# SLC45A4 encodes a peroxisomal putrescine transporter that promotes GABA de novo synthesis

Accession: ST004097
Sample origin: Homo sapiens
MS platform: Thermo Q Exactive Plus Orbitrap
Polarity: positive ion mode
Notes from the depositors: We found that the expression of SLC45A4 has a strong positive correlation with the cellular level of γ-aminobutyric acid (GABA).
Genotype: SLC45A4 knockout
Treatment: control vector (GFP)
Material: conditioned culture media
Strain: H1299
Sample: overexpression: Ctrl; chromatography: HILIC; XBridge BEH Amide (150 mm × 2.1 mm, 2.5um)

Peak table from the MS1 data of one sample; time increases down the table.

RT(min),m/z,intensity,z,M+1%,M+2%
3.26,555.056,4.7e4,-,-,-
3.26,446.054,9.2e4,-,-,-
3.26,721.055,5.8e4,-,-,-
3.26,393.051,4.4e4,-,-,-
3.27,338.050,1.6e5,-,-,-
3.27,340.048,1.2e5,-,-,-
3.27,707.076,9.7e4,-,-,-
3.27,448.051,5.9e4,-,-,-
3.27,241.148,4.2e4,-,-,-
3.28,553.059,7.8e4,-,-,-
3.28,554.057,6.4e4,-,-,-
3.28,497.060,4.3e4,-,-,-
3.29,444.057,8.8e4,-,-,-
3.29,552.061,7.8e4,-,-,-
3.29,551.062,5.3e4,-,-,-
3.29,342.044,5.0e4,-,-,-
3.30,304.285,4.2e4,-,-,-
3.30,252.171,5.0e4,-,-,-
3.32,336.053,7.8e4,-,-,-
3.33,305.157,5.3e4,-,-,-
3.34,210.080,9.3e4,-,-,-
3.36,232.047,1.0e5,-,-,-
3.36,217.980,8.9e4,-,-,-
3.36,251.041,6.3e4,-,-,-
3.36,158.067,5.6e4,-,-,-
3.36,196.036,5.0e4,-,-,-
3.37,324.275,4.4e4,-,-,-
3.37,169.127,4.3e4,-,-,-
3.38,138.030,1.8e5,-,-,-
3.39,174.957,1.1e5,-,-,-
3.39,215.983,1.6e5,-,-,-
3.39,202.144,4.4e4,-,-,-
3.39,111.067,4.3e4,-,-,-
3.39,714.028,4.2e4,-,-,-
3.40,595.934,2.0e5,-,-,-
3.40,116.046,1.3e5,-,-,-
3.40,250.057,1.2e5,-,-,-
3.40,718.022,9.6e4,-,-,-
3.40,591.938,6.4e4,-,-,-
3.40,223.046,6.4e4,-,-,-
3.40,232.066,6.0e4,-,-,-
3.40,118.061,5.9e4,-,-,-
3.40,540.890,5.4e4,-,-,-
3.40,536.886,5.4e4,-,-,-
3.40,194.010,5.2e4,-,-,-
3.40,176.953,4.1e4,-,-,-
3.40,610.932,7.5e4,-,-,-
3.40,178.073,4.9e4,-,-,-
3.41,249.073,1.7e5,-,-,-
3.41,256.264,5.7e4,-,-,-
3.41,235.118,5.0e4,-,-,-
3.41,323.197,4.9e4,-,-,-
3.41,152.071,4.8e4,-,-,-
3.41,221.078,1.7e5,-,-,-
3.41,113.046,1.2e5,-,-,-
3.41,143.057,8.8e4,-,-,-
3.41,209.987,7.5e4,-,-,-
3.41,113.035,7.1e4,-,-,-
3.41,232.023,6.5e4,-,-,-
3.41,222.062,6.2e4,-,-,-
3.41,198.062,5.8e4,-,-,-
3.41,328.212,5.2e4,-,-,-
3.41,179.057,4.8e4,-,-,-
3.42,284.295,5.0e4,-,-,-
3.42,180.873,4.3e4,-,-,-
3.43,152.057,1.1e5,-,-,-
3.43,185.129,4.6e4,-,-,-
3.43,155.076,5.6e4,-,-,-
3.43,344.207,5.1e4,-,-,-
3.43,95.025,4.8e4,-,-,-
3.43,722.017,4.8e4,-,-,-
3.43,221.900,4.2e4,-,-,-
3.44,183.051,1.3e5,-,-,-
3.44,274.201,1.2e5,-,-,-
3.44,182.067,1.1e5,-,-,-
3.44,170.118,1.1e5,-,-,-
3.44,140.046,8.7e4,-,-,-
3.44,188.128,5.4e4,-,-,-
3.44,243.064,4.9e4,-,-,-
3.44,278.212,4.3e4,-,-,-
3.44,74.061,4.7e4,-,-,-
3.45,297.217,1.1e5,-,-,-
3.45,189.074,5.7e4,-,-,-
3.45,269.089,4.6e4,-,-,-
3.46,187.058,4.7e4,-,-,-
3.47,200.201,4.3e4,-,-,-
3.47,163.100,4.1e4,-,-,-
3.48,82.946,6.5e4,-,-,-
3.48,610.931,5.6e4,-,-,-
3.49,234.170,4.6e4,-,-,-
3.49,141.066,4.4e4,-,-,-
3.50,201.073,9.9e4,-,-,-
3.50,297.936,4.7e4,-,-,-
3.50,121.040,4.1e4,-,-,-
3.50,216.940,5.9e4,-,-,-
3.51,159.092,1.7e5,-,-,-
3.51,214.943,8.0e4,-,-,-
3.51,231.084,1.2e5,-,-,-
3.51,264.061,8.7e4,-,-,-
3.52,188.071,2.1e5,-,-,-
